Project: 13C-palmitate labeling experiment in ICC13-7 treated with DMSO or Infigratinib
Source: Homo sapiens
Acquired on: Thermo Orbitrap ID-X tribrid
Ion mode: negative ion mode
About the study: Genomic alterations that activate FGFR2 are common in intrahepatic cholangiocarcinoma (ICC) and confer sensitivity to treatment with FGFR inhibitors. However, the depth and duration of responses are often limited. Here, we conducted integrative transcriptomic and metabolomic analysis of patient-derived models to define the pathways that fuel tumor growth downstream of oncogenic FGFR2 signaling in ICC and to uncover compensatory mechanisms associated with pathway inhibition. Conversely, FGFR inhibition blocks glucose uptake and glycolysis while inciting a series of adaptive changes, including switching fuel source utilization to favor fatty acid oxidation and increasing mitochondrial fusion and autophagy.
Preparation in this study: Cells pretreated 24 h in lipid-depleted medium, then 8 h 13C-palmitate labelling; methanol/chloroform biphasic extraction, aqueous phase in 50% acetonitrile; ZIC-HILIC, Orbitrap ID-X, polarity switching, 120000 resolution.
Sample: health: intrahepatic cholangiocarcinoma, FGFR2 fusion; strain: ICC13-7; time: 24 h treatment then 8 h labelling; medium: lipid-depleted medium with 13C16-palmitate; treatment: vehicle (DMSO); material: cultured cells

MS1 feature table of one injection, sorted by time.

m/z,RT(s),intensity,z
114.936,415,1.2e5,-
257.139,415,1.1e5,-
237.084,415,1.0e5,-
136.041,416,2.4e5,-
112.052,418,1.3e6,-
136.040,418,7.0e5,1
456.202,418,3.8e5,-
129.039,418,3.7e5,1
237.087,418,2.7e5,-
157.123,418,1.4e5,-
259.073,418,1.3e5,-
157.077,418,1.2e5,1
175.044,418,6.9e5,-
112.052,420,1.3e6,1
116.929,420,9.8e5,-
91.040,420,4.6e5,-
136.040,420,4.5e5,1
129.039,420,2.5e5,-
180.041,420,1.2e5,-
178.051,420,1.0e5,-
187.042,421,5.9e5,-
132.012,421,5.1e5,-
189.058,421,3.8e5,1
116.928,421,3.6e5,-
185.082,421,1.7e5,-
130.051,421,1.7e5,1
599.251,422,3.7e5,-
134.047,422,2.3e5,-
152.002,422,1.2e5,-
91.059,422,1.1e5,-
187.042,423,1.7e6,-
176.043,423,1.8e5,-
157.051,423,1.4e5,-
112.052,425,1.2e6,1
116.929,425,1.0e6,-
212.075,425,9.0e5,-
329.133,425,8.3e5,1
299.122,425,4.5e5,1
186.046,425,3.4e5,1
103.040,425,2.1e5,-
181.051,425,1.3e5,1
175.043,425,1.3e6,1
112.052,425,4.5e5,-
132.012,425,3.8e5,-
130.051,425,1.5e5,-
114.936,425,1.3e5,-
103.040,425,9.7e4,-
78.919,427,1.1e6,-
91.040,427,3.3e5,-
88.040,427,2.6e5,-
189.058,427,2.0e5,-
185.082,427,1.3e5,-
437.214,427,1.1e5,1
134.895,427,1.1e5,-
117.929,427,9.7e4,-
130.051,428,1.4e5,-
157.077,428,1.3e5,-
142.917,428,1.1e5,-
140.919,428,1.0e5,-
76.970,429,1.4e6,-
186.046,429,4.7e5,1
176.043,429,1.9e5,1
168.067,429,1.5e5,-
181.051,429,1.3e5,1
175.043,430,1.3e6,1
160.062,430,1.5e5,-
80.917,432,1.1e6,-
132.012,432,2.6e5,-
181.051,434,1.4e5,-
94.982,434,1.1e5,-
160.062,435,1.7e5,-
152.002,435,1.2e5,-
128.035,436,9.2e5,-
116.929,436,8.8e5,-
89.025,436,8.5e5,-
371.154,436,2.0e5,-
401.165,436,1.8e5,1
130.051,436,1.3e5,-
272.054,436,1.1e5,-
117.929,436,1.0e5,-
175.043,437,1.2e6,1
316.121,439,1.8e5,-
413.165,439,1.7e5,-
186.046,439,1.1e6,1
132.012,439,1.6e5,-
157.123,439,1.0e5,-
124.991,441,6.7e5,1
334.095,441,1.4e5,-
175.043,442,1.1e6,1
186.046,442,5.0e5,-
152.002,442,1.4e5,-
160.062,442,1.2e5,-
157.077,443,4.8e5,-
221.012,443,3.5e5,-
157.051,443,1.1e5,-
175.043,444,1.1e6,1
186.045,444,5.1e5,-
128.035,444,4.6e5,-
116.929,445,8.8e5,-
124.991,445,8.6e5,-
